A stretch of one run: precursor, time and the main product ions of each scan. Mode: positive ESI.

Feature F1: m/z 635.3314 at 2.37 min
120.080 6
157.095 4
195.118 7
201.113 4
203.102 4
209.091 5
213.087 4
217.123 33
218.126 5
230.116 4
244.127 14
245.128 16
263.143 8
267.120 5
277.085 8
296.156 11
297.167 8
314.173 100
315.185 12
341.186 26
342.187 9
360.196 7
376.207 5
388.056 4
417.200 6
427.244 7
431.220 5
472.255 4

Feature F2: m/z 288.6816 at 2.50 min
68.051 8
70.066 10
86.096 13
95.062 14
110.070 82
112.081 6
116.071 33
120.077 7
141.129 7
149.075 6
151.121 8
155.088 9
174.042 8
174.101 7
176.074 7
178.134 100
179.137 7
181.083 9
184.140 6
206.131 11
215.031 7
220.136 8
221.111 10
223.154 48
224.150 7
227.116 6
228.065 11
251.153 15

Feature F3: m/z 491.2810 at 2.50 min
70.067 31
84.047 7
86.093 10
98.062 9
136.076 23
183.150 18
185.165 11
192.140 7
199.111 11
211.146 29
217.132 38
218.140 8
226.125 8
227.104 10
229.157 100
230.154 24
233.132 10
234.145 10
245.128 66
246.134 27
261.129 8
267.100 9
279.129 10
323.129 9
345.187 10
351.206 7
376.176 8
407.145 7

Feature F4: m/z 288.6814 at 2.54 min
70.066 7
83.059 6
86.097 10
93.045 4
95.061 10
106.071 4
110.073 100
111.075 6
116.071 19
122.072 4
155.092 6
158.055 4
159.058 4
167.157 4
168.082 5
171.078 3
173.105 4
178.134 55
179.143 8
181.111 6
183.147 9
191.143 4
222.935 4
223.158 57
224.152 6
251.150 11
254.125 3
274.199 4

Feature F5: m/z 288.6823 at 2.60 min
70.066 10
71.070 2
83.061 7
86.097 7
93.044 4
95.062 7
110.073 100
111.077 9
116.071 29
132.849 2
151.121 2
155.096 3
166.062 2
172.034 2
178.134 58
179.139 5
183.155 2
188.114 2
193.130 3
194.124 4
206.127 7
223.156 99
224.161 8
233.141 3
234.128 3
251.150 20
257.182 3
284.177 2

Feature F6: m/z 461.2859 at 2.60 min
70.066 12
72.084 14
86.096 6
98.065 13
126.054 10
153.133 8
169.137 60
170.135 9
184.114 9
185.119 7
186.170 7
197.127 36
213.138 7
215.115 7
223.155 10
229.149 11
232.064 7
244.165 7
251.140 13
263.140 100
264.143 37
265.140 6
300.137 8
348.184 7
360.190 98
361.193 38
362.195 22
364.217 18

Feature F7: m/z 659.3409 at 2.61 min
70.067 7
72.078 5
110.072 6
120.082 7
141.101 16
143.104 5
169.098 27
170.104 6
199.109 11
217.134 6
227.104 27
228.106 9
229.125 18
245.135 6
270.154 5
288.167 5
298.182 5
316.168 16
317.166 8
333.143 5
344.182 100
344.311 6
345.177 10
361.153 4
413.217 5
473.714 5
491.247 28
562.860 5

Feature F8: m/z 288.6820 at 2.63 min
70.064 9
71.060 3
83.058 3
95.058 5
96.077 3
110.073 100
111.074 6
116.071 17
117.075 5
121.046 3
122.072 3
135.077 5
139.122 3
145.073 3
172.063 3
178.134 40
179.140 6
183.150 3
205.137 3
206.128 4
207.135 3
221.152 4
223.157 57
224.163 5
233.144 4
234.122 6
251.151 12
252.153 6

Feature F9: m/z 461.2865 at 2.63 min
70.067 11
93.047 5
98.060 4
116.070 4
126.076 4
136.074 6
169.136 28
183.152 7
184.149 4
195.118 5
197.127 15
213.128 5
217.133 5
223.163 5
245.126 5
251.148 4
263.140 100
264.145 12
265.145 5
298.192 5
299.100 4
303.182 4
318.223 6
360.195 72
361.193 20
364.229 8
365.211 6
392.653 4

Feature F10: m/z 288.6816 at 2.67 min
70.066 5
83.061 5
86.099 6
95.061 19
98.062 5
110.074 100
111.074 7
116.071 21
122.079 5
125.069 6
134.086 6
137.070 5
139.069 7
149.075 7
150.112 5
166.063 5
168.139 7
178.135 76
206.137 6
207.160 7
216.098 5
223.155 63
224.158 5
233.137 6
235.107 6
243.120 6
251.149 18
253.161 5

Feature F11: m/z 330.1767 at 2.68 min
70.064 13
84.044 10
103.057 8
120.080 20
121.081 9
133.055 8
141.102 25
145.049 8
151.080 8
152.080 8
154.089 9
169.099 100
182.113 8
183.112 37
197.134 8
199.119 17
214.079 9
217.137 51
218.130 13
219.088 8
227.109 15
229.116 13
245.125 53
246.131 11
270.156 34
271.164 11
298.154 43
299.162 14

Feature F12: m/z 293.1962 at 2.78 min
72.082 28
111.011 10
121.102 7
153.055 8
156.137 6
157.055 13
171.073 14
172.113 8
175.062 15
176.057 7
189.082 12
193.091 9
194.084 14
195.102 9
202.120 16
212.098 21
215.087 7
216.088 9
220.136 8
230.108 100
234.112 8
239.112 14
240.128 6
248.113 53
250.067 9
257.111 14
258.124 8
262.949 7

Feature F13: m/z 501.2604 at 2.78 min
70.066 22
136.072 17
155.080 25
183.092 16
183.149 24
184.158 16
188.132 11
209.122 18
212.106 17
213.089 29
214.097 19
229.096 22
230.112 100
233.127 20
234.137 17
240.168 26
245.137 19
261.132 35
262.133 15
285.199 13
301.190 15
303.160 12
354.162 12
359.143 12
365.208 13
387.228 13
389.690 15
409.192 25

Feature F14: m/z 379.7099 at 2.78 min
70.069 7
72.081 16
120.080 11
130.068 6
143.120 6
156.139 35
157.135 14
158.103 7
171.114 8
183.149 100
186.088 8
193.122 7
197.074 8
200.107 6
202.121 11
211.095 7
212.092 7
217.134 52
218.143 8
227.108 12
229.119 14
235.127 6
245.136 17
252.107 7
268.171 14
324.211 7
331.215 7
369.254 8

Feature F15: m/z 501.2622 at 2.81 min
70.067 8
133.062 5
136.077 8
155.083 21
183.151 18
213.090 19
217.135 16
224.136 5
229.103 6
230.114 100
231.113 7
232.119 6
233.130 12
234.125 6
240.168 9
245.132 19
252.139 13
253.132 6
261.122 20
269.159 5
301.197 9
302.150 5
329.182 7
337.222 29
343.200 5
365.227 11
408.193 10
484.283 6

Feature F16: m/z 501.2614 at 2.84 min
70.065 33
116.077 9
120.079 25
127.087 14
136.077 24
148.071 10
155.084 45
183.151 36
204.143 12
205.137 9
213.092 30
217.137 37
223.145 9
230.114 100
231.118 22
233.130 31
240.169 11
245.133 26
252.135 23
261.121 35
301.200 30
302.151 19
318.149 10
337.218 68
387.195 9
399.207 9
408.195 9
467.258 9

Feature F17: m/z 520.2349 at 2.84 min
128.117 12
136.076 17
239.132 10
272.138 23
283.126 13
290.129 12
335.136 12
338.654 12
339.151 10
346.183 12
357.674 12
381.679 10
382.177 10
385.186 10
391.690 20
392.178 12
394.202 34
416.198 11
416.692 10
422.210 18
430.189 17
430.691 23
454.695 12
468.195 11
475.727 100
476.232 27
497.721 10
512.223 15

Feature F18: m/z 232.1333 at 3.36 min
117.054 10
130.060 6
131.063 7
132.908 8
144.044 8
158.065 16
159.068 100
160.070 16
161.074 8
162.056 19
163.054 9
172.074 30
173.081 8
175.069 6
186.092 35
187.102 10
188.074 10
189.077 6
199.102 6
218.993 6
230.149 19

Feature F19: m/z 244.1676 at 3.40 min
89.039 15
131.055 16
146.063 17
152.039 15
158.063 59
159.065 54
162.054 40
171.061 20
172.079 100
173.084 22
174.050 22
174.109 26
175.061 14
178.127 19
179.064 23
184.078 52
185.093 15
186.087 24
192.140 24
197.087 23
198.096 19
209.201 18
211.096 41
212.106 34
221.060 21
224.164 19
226.116 13
242.155 21

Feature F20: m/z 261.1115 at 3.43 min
104.052 22
118.070 6
130.064 21
146.063 10
147.069 33
158.063 9
159.070 76
162.063 6
168.073 8
172.083 16
173.097 6
175.063 100
176.070 11
177.082 6
179.064 8
184.080 8
186.102 13
188.070 47
188.141 7
189.083 16
200.111 8
215.022 9
215.125 8
225.066 12
242.157 12
243.160 9
255.040 10
259.180 7

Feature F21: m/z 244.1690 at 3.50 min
98.024 5
105.055 4
145.048 4
146.078 4
152.031 4
153.086 3
158.063 13
159.068 53
160.070 9
172.078 16
173.078 9
176.057 6
184.071 25
185.082 7
191.998 5
198.096 7
199.102 4
242.152 14
244.172 100

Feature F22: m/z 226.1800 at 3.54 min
114.981 7
149.963 7
152.071 9
153.051 18
155.040 6
158.054 7
159.066 6
171.052 7
178.905 8
179.062 100
180.063 16
181.072 9
182.087 9
184.071 6
197.074 7
198.073 9
207.058 65
208.066 15

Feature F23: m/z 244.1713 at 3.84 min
120.050 1
130.067 4
144.046 2
145.052 1
146.062 2
158.062 3
159.070 63
160.073 10
161.074 3
162.059 1
168.082 3
172.077 26
173.080 6
174.086 1
175.062 2
184.075 17
185.081 7
186.091 3
189.077 2
199.093 2
242.154 8
244.171 100

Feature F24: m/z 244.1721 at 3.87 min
120.045 1
130.065 2
158.061 3
159.069 45
160.073 8
168.083 1
172.076 13
173.082 4
184.076 5
185.084 2
186.089 1
242.155 4
244.172 100

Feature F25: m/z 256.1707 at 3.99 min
144.036 18
145.055 18
146.062 18
147.069 18
151.128 13
157.038 17
159.070 68
160.055 16
168.081 15
172.071 50
175.064 100
176.077 21
184.071 63
185.080 41
186.064 75
188.084 30
188.971 15
189.085 12
200.071 35
201.103 15
202.089 19
214.085 22
218.013 13
223.916 22
234.940 19
251.014 14
254.158 22
256.167 75

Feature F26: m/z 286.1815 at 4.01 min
83.085 13
105.042 15
110.072 11
147.066 12
156.080 17
158.060 19
159.066 70
160.071 21
162.059 14
172.078 30
174.058 11
175.063 46
184.076 90
185.081 16
186.055 22
188.071 31
198.092 94
199.092 33
201.077 16
210.086 11
211.104 15
212.100 15
229.067 12
240.137 10
241.076 11
268.173 23
284.211 22
286.182 100

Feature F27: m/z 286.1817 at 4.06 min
109.872 6
120.052 6
146.059 5
155.111 6
159.068 27
160.080 7
162.054 23
172.072 14
174.060 8
175.061 52
176.065 6
183.066 17
184.076 30
185.076 9
187.110 5
188.079 11
190.093 5
198.091 42
199.085 5
200.068 12
213.112 5
241.146 6
244.942 6
254.155 9
268.172 6
270.195 7
284.199 12
286.181 100

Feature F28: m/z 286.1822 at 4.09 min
95.055 5
129.049 6
146.059 8
156.087 5
158.064 11
159.066 40
160.067 8
162.055 29
172.075 19
173.079 5
175.063 17
176.070 5
183.070 18
184.071 24
186.068 4
192.042 6
198.093 29
199.098 7
202.086 6
210.096 7
213.110 10
224.111 5
227.132 5
240.139 9
260.248 5
270.193 12
284.199 8
286.179 100

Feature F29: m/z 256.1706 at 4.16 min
83.092 7
120.052 7
144.076 8
146.060 16
147.071 12
158.055 11
159.068 72
160.077 12
168.086 11
172.076 66
173.932 8
174.057 26
175.062 100
176.066 15
182.992 9
184.075 69
185.081 30
186.061 77
188.072 12
189.080 11
198.098 18
199.062 10
201.076 7
202.090 10
214.079 8
216.933 15
243.289 7
256.173 48

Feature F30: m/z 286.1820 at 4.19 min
130.068 5
144.044 4
146.061 9
156.082 9
158.061 15
159.067 50
160.078 5
162.058 11
172.078 16
174.056 5
175.065 16
176.071 6
183.068 32
184.076 36
185.081 18
188.069 5
190.083 4
196.078 9
198.094 45
199.098 5
210.101 4
212.114 9
213.111 6
224.107 4
226.125 8
240.144 5
283.201 4
286.183 100

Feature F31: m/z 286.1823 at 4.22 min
130.068 10
146.060 6
156.082 4
158.064 6
159.069 40
160.076 4
162.057 11
170.093 4
172.078 23
173.085 4
174.057 6
175.062 8
176.070 5
183.068 18
184.076 31
185.081 8
188.071 7
198.092 58
199.096 15
200.098 4
201.078 4
210.087 4
212.104 5
226.120 7
240.138 11
268.166 5
284.206 9
286.183 100

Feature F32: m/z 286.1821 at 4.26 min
116.052 3
130.062 4
144.049 6
146.058 4
158.060 17
159.068 51
160.077 6
162.056 18
170.068 5
172.079 13
174.055 4
175.064 7
176.069 3
183.068 8
184.077 36
185.081 8
186.085 26
188.074 5
197.082 4
198.092 42
199.097 9
200.105 4
202.080 4
212.108 11
226.126 5
240.138 5
284.203 8
286.182 100

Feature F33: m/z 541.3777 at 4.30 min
185.110 3
201.990 2
270.186 100
271.189 24
272.202 65
273.204 9
283.114 3
291.074 4
294.203 2
309.181 4
321.073 2
333.666 3
335.205 2
361.007 3
371.117 2
386.474 3
395.473 3
401.211 4
511.320 2

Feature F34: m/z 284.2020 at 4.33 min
145.048 18
146.057 23
154.065 12
156.078 12
158.061 38
159.067 99
160.077 17
162.055 25
171.069 10
172.075 46
173.085 16
174.055 13
175.060 43
176.074 11
183.065 22
184.077 100
185.085 24
186.077 11
188.072 25
198.090 75
199.095 20
202.082 17
212.107 36
226.121 26
244.159 10
254.155 10
268.165 10
284.204 65

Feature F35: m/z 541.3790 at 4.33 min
185.081 4
270.185 100
271.188 18
272.202 63
273.203 11
335.124 2
401.220 3

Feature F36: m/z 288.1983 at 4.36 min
130.066 3
144.045 2
146.057 3
156.082 2
158.061 11
159.068 49
160.073 12
162.056 17
163.060 2
172.078 16
173.081 3
174.057 2
175.061 10
176.069 4
183.067 8
184.076 19
185.083 7
186.088 20
188.073 3
196.077 2
198.092 24
199.096 6
200.103 4
212.108 5
240.139 8
270.188 3
286.182 48
288.198 100

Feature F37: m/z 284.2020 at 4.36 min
130.065 6
145.050 5
146.062 18
156.083 6
158.060 22
159.068 54
160.075 10
162.056 23
171.065 5
172.077 25
174.056 13
175.062 23
176.073 8
180.081 4
183.069 28
184.075 79
185.082 15
186.060 9
188.069 11
194.081 5
198.091 100
199.098 10
212.107 17
226.125 14
240.139 16
254.155 6
268.172 8
284.198 21

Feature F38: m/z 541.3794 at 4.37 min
172.075 3
185.084 4
186.090 3
256.161 2
270.186 100
271.186 19
272.202 82
273.202 20
274.206 3
286.181 6

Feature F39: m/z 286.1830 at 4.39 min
145.055 4
146.060 7
156.082 5
158.062 12
159.068 70
160.073 12
162.054 37
172.077 20
173.083 5
174.058 4
175.064 12
176.070 6
183.067 10
184.077 46
185.082 14
186.088 18
188.074 7
196.075 4
197.083 3
198.092 38
199.096 9
212.106 10
226.126 7
228.135 4
240.141 9
270.186 4
284.199 9
286.182 100

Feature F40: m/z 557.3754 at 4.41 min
162.054 6
173.076 5
228.142 5
235.166 5
251.086 5
259.046 6
270.185 100
271.193 17
272.206 62
273.205 5
274.209 7
286.181 59
287.183 6
288.198 47
289.192 12
301.010 5
305.183 4
314.145 5
368.164 10
403.155 5
420.173 5
431.895 6
457.281 4
494.327 6
540.672 4

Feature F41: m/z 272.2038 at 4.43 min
130.065 1
158.061 1
159.069 36
160.072 5
167.074 1
168.081 4
169.082 1
172.077 18
173.081 5
175.063 4
184.077 32
185.084 17
186.090 7
187.091 1
188.075 1
198.090 2
199.097 1
200.107 1
270.188 37
272.204 100

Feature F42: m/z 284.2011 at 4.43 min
131.070 8
146.061 38
158.059 9
159.068 100
162.057 14
170.120 10
172.078 53
173.080 10
174.054 25
175.063 53
183.067 21
184.074 46
185.078 28
186.061 41
188.070 13
194.079 7
197.083 15
198.092 60
199.096 13
200.074 9
208.943 7
212.113 10
240.146 16
243.080 11
245.172 8
263.218 9
268.163 10
284.201 76

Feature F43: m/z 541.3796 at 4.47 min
185.085 3
270.187 100
271.189 21
272.202 55
273.204 10

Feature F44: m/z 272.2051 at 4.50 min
130.066 1
158.060 1
159.070 24
160.073 4
168.082 1
172.077 20
173.082 3
174.087 1
184.076 8
185.083 4
186.091 3
270.187 9
272.205 100

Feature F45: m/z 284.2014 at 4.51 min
86.093 8
130.065 9
145.063 8
146.061 18
148.072 10
159.067 100
160.072 7
162.058 7
172.074 54
173.080 8
174.055 24
175.067 47
176.074 13
183.066 12
184.075 45
185.091 13
186.058 57
188.066 8
198.089 26
199.099 22
200.065 8
202.135 12
212.100 12
213.110 7
236.046 7
240.128 13
244.165 7
270.181 7

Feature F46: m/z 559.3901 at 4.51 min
153.046 3
159.069 3
180.842 3
181.005 3
228.190 3
260.165 2
269.093 3
270.188 45
271.191 14
272.203 100
273.204 13
274.230 3
282.193 3
286.206 2
286.773 2
288.195 83
289.203 18
290.190 2
308.017 6
336.116 3
364.042 3
371.142 3
380.235 3
471.206 5
528.250 5
537.209 3

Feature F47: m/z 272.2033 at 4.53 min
132.079 1
159.068 32
160.074 5
168.079 3
172.075 16
173.082 4
174.085 1
175.063 3
176.068 1
184.076 22
185.083 14
186.090 6
188.073 1
198.090 2
214.123 1
242.146 1
270.186 30
270.315 3
272.202 100

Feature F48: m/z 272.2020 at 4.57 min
104.045 1
146.055 2
147.071 1
158.066 1
158.193 2
159.069 38
159.190 1
160.071 6
160.193 1
161.074 3
162.052 1
168.079 3
172.076 28
173.087 4
174.084 2
175.064 6
176.066 2
183.066 1
184.076 22
185.083 12
186.088 10
188.075 2
199.093 2
200.099 2
201.078 3
270.186 35
270.317 3
272.202 100

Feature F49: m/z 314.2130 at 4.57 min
130.065 6
146.057 9
156.042 6
158.063 17
159.067 86
160.072 17
162.056 25
165.899 6
172.075 61
173.081 12
174.061 9
175.058 25
176.072 13
183.069 7
184.074 39
185.084 14
186.086 16
188.070 17
196.079 8
198.090 13
200.100 6
210.090 8
212.103 14
216.098 12
224.106 14
240.138 9
296.200 26
314.213 100

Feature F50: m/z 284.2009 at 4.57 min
104.052 5
130.068 5
146.062 22
147.064 17
156.082 13
159.068 37
160.064 6
162.055 5
168.087 4
172.074 21
173.074 7
174.057 16
175.062 74
176.066 7
184.076 31
185.083 26
186.056 43
188.069 12
192.069 10
197.080 5
198.092 17
200.071 15
202.090 5
213.110 7
214.093 5
230.188 9
240.138 9
284.202 100

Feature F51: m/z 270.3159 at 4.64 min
98.074 2
130.065 3
156.176 3
158.103 2
158.191 12
159.069 28
159.196 4
160.076 4
161.072 3
168.074 7
169.085 4
170.062 2
172.076 14
173.082 3
175.066 5
184.077 38
185.085 21
186.062 10
188.071 3
189.946 3
198.096 2
199.102 2
200.072 2
202.081 4
209.155 2
229.174 2
240.098 2
270.316 100

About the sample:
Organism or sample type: Pseudomonas aeruginosa
Acquired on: microTOF LC
This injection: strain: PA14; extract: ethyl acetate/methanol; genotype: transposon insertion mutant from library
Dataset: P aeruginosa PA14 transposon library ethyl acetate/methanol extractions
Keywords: proteomics
